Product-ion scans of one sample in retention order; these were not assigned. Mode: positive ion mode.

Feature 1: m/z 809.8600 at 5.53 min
m/z | intensité [%]
62.9821 | 7
90.9766 | 44
129.9875 | 75
158.9641 | 55
197.9746 | 14
226.9518 | 76
265.9618 | 100
266.9639 | 6
432.5117 | 6
784.3541 | 7
789.0707 | 6

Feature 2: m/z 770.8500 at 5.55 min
m/z | intensité [%]
90.9766 | 42
158.9641 | 51
226.9515 | 100
362.9277 | 16
430.9117 | 6

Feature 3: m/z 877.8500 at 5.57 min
m/z | intensité [%]
90.9767 | 51
129.9875 | 57
132.9641 | 7
133.0945 | 6
158.9642 | 50
194.2232 | 9
197.9748 | 10
226.9515 | 100
246.9283 | 9
265.9621 | 82
356.2202 | 8
401.9388 | 15
514.1939 | 9
567.2287 | 9
643.4750 | 10

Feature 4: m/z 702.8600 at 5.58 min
m/z | intensité [%]
90.9766 | 46
158.9641 | 55
226.9516 | 100
294.9388 | 6
362.9266 | 12

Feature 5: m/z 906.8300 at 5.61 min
m/z | intensité [%]
90.9766 | 37
158.9639 | 54
226.9516 | 100
362.9270 | 21
430.9135 | 15

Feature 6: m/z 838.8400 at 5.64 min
m/z | intensité [%]
90.9767 | 40
158.9642 | 46
226.9518 | 100
362.9261 | 20
430.9146 | 12

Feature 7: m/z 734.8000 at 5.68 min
m/z | intensité [%]
90.9767 | 49
158.9641 | 67
226.9516 | 100
362.9272 | 12
511.5755 | 4

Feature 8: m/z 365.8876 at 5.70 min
m/z | intensité [%]
62.9822 | 23
90.9766 | 22
129.9877 | 100

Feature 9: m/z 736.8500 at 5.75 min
m/z | intensité [%]
90.9766 | 81
107.9668 | 100
158.9642 | 76
175.9543 | 24
226.9514 | 90
243.9419 | 88
305.7573 | 5
484.6628 | 6
571.1671 | 5

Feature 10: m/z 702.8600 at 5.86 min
m/z | intensité [%]
90.9767 | 53
158.9642 | 59
226.9517 | 100
294.9381 | 4
362.9268 | 13

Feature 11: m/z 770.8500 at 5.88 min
m/z | intensité [%]
90.9767 | 52
158.9642 | 59
226.9517 | 100
362.9268 | 15
430.9136 | 6

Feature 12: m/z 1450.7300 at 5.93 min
m/z | intensité [%]
90.9766 | 37
158.9639 | 40
226.9517 | 100
362.9268 | 11

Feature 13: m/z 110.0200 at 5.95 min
m/z | intensité [%]
77.9989 | 5
87.0041 | 100
88.0043 | 13
96.0093 | 13
97.0096 | 9

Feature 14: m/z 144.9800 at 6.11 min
m/z | intensité [%]
62.9295 | 17
103.9556 | 12
121.9662 | 100

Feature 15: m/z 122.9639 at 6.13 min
m/z | intensité [%]
56.9653 | 32
70.0128 | 12
79.0181 | 100
88.0232 | 70

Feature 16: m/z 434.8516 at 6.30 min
m/z | intensité [%]
90.9767 | 100
220.9347 | 49
248.9003 | 6
288.9217 | 28

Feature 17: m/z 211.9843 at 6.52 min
m/z | intensité [%]
82.0266 | 21
83.0216 | 4
84.9597 | 16
87.9560 | 5
88.9526 | 100
89.0598 | 24
106.9631 | 23
124.9738 | 8
129.9793 | 22
133.0862 | 4
143.9972 | 5
147.9897 | 41
149.0597 | 4
166.0008 | 5
195.1233 | 15

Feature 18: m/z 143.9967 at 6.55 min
m/z | intensité [%]
56.9652 | 7
62.9294 | 6
70.0128 | 5
79.0180 | 45
84.9598 | 100
88.0232 | 29
102.9702 | 25
120.9808 | 12
121.9661 | 46
122.0192 | 9

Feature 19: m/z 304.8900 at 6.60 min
m/z | intensité [%]
90.9767 | 100
109.1021 | 4
109.8443 | 5
163.1218 | 5
180.9356 | 6
197.8911 | 12
208.8833 | 7
215.9021 | 7
226.8933 | 9
253.8808 | 49
264.8723 | 10
276.8981 | 8
282.8812 | 6

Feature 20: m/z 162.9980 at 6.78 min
m/z | intensité [%]
80.9452 | 14
84.9598 | 37
98.9555 | 5
102.9702 | 9
116.9661 | 46
120.9810 | 4
139.9821 | 100
140.0298 | 13
140.9820 | 6

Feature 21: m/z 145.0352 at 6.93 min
m/z | intensité [%]
84.9598 | 100
102.9702 | 25
120.9808 | 12
121.9661 | 12
122.0192 | 24

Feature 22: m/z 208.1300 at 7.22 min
m/z | intensité [%]
84.9598 | 100
102.9703 | 19
120.9809 | 9
125.9861 | 16
143.9969 | 39
149.0600 | 13
167.9775 | 6
185.9880 | 6
208.1333 | 11

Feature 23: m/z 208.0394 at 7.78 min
m/z | intensité [%]
84.9599 | 100
102.9703 | 25
120.9810 | 13
125.9863 | 16
143.9970 | 50
149.0602 | 19
162.0072 | 6
167.9765 | 6

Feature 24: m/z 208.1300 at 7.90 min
m/z | intensité [%]
84.9598 | 100
102.9703 | 21
120.9809 | 9
125.9864 | 15
143.9968 | 39
149.0602 | 12
167.9774 | 5
185.9877 | 9
208.1331 | 10

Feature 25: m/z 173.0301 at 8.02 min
m/z | intensité [%]
84.9597 | 25
89.9397 | 10
99.0034 | 12
107.9503 | 11
122.0192 | 58
125.9608 | 17
130.0390 | 5
130.9665 | 27
132.0037 | 15
148.9770 | 61
149.9613 | 8
150.0142 | 100

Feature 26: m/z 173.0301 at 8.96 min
m/z | intensité [%]
84.9598 | 23
89.9400 | 7
99.0033 | 9
102.9700 | 5
107.9503 | 9
122.0192 | 56
125.9610 | 15
130.0396 | 5
130.9663 | 24
132.0036 | 18
148.9771 | 57
149.9616 | 6
150.0142 | 100

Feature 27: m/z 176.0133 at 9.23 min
m/z | intensité [%]
55.9349 | 28
72.9376 | 4
87.0440 | 5
88.9684 | 12
90.9478 | 4
97.0074 | 23
106.9920 | 30
107.9500 | 6
114.9711 | 24
118.0864 | 5
125.0026 | 83
125.9610 | 18
128.9507 | 100
135.9454 | 43
146.9614 | 75
149.0117 | 5
153.9559 | 27
158.0033 | 26
158.9611 | 13
176.0130 | 13

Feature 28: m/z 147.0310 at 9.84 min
m/z | intensité [%]
84.9598 | 18
88.9526 | 46
97.0076 | 15
106.9631 | 12
122.0193 | 13
123.9646 | 33
124.0149 | 100
142.0257 | 14

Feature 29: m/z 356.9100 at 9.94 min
m/z | intensité [%]
60.9663 | 4
90.9767 | 100
158.9639 | 4
177.0760 | 4
220.9348 | 58
236.7930 | 4
288.9209 | 17
323.0205 | 5
331.7472 | 4

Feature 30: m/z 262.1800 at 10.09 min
m/z | intensité [%]
57.0706 | 4
58.0655 | 27
88.0617 | 3
90.9766 | 62
105.0335 | 3
196.0076 | 3
200.2012 | 14
262.1797 | 100

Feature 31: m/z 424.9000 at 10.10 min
m/z | intensité [%]
90.9767 | 100
99.9868 | 6
219.2177 | 4
220.9347 | 70
286.9781 | 4
288.9217 | 24

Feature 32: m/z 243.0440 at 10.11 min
m/z | intensité [%]
69.8813 | 5
70.0800 | 4
90.9771 | 7
94.9081 | 4
95.0855 | 5
107.9667 | 12
159.9691 | 5
179.0013 | 7
189.1638 | 5
197.0121 | 100
215.0233 | 39
220.0295 | 7

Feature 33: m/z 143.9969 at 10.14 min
m/z | intensité [%]
56.9652 | 13
70.0129 | 12
79.0181 | 100
84.9598 | 40
88.0232 | 74
102.9702 | 10
120.9808 | 5
121.9661 | 13
122.0192 | 8

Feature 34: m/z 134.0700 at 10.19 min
m/z | intensité [%]
71.0293 | 5
88.0216 | 5
90.0006 | 4
93.8867 | 3
99.0059 | 5
106.0647 | 2
107.0601 | 4
134.0710 | 100

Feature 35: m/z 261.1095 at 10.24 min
m/z | intensité [%]
62.9824 | 5
64.9958 | 3
69.9389 | 4
90.9766 | 72
261.1089 | 100

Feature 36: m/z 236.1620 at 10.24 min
m/z | intensité [%]
57.0704 | 7
68.0701 | 7
76.9923 | 7
90.9768 | 46
151.0366 | 8
172.9780 | 15
173.1381 | 7
179.1061 | 10
236.1623 | 100

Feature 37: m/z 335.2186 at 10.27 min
m/z | intensité [%]
51.0239 | 4
56.0623 | 4
68.0120 | 5
90.9769 | 11
158.9637 | 7
171.9953 | 6
297.7822 | 5
335.2180 | 100

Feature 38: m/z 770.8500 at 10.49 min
m/z | intensité [%]
90.9765 | 55
158.9642 | 63
226.9516 | 100
362.9277 | 17
430.9147 | 5

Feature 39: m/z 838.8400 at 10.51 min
m/z | intensité [%]
90.9766 | 43
158.9642 | 54
226.9517 | 100
362.9241 | 22
430.9140 | 6

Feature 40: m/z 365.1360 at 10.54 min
m/z | intensité [%]
52.8956 | 1
56.9764 | 1
61.9552 | 1
64.0073 | 1
79.8857 | 1
82.9444 | 2
90.9767 | 13
92.9808 | 2
158.9639 | 5
160.9683 | 1
193.8741 | 1
243.0988 | 5
317.0186 | 1
365.1361 | 100

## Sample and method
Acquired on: Q Exactive
Run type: blank
Method: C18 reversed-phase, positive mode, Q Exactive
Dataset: SEED - Hyperbaric
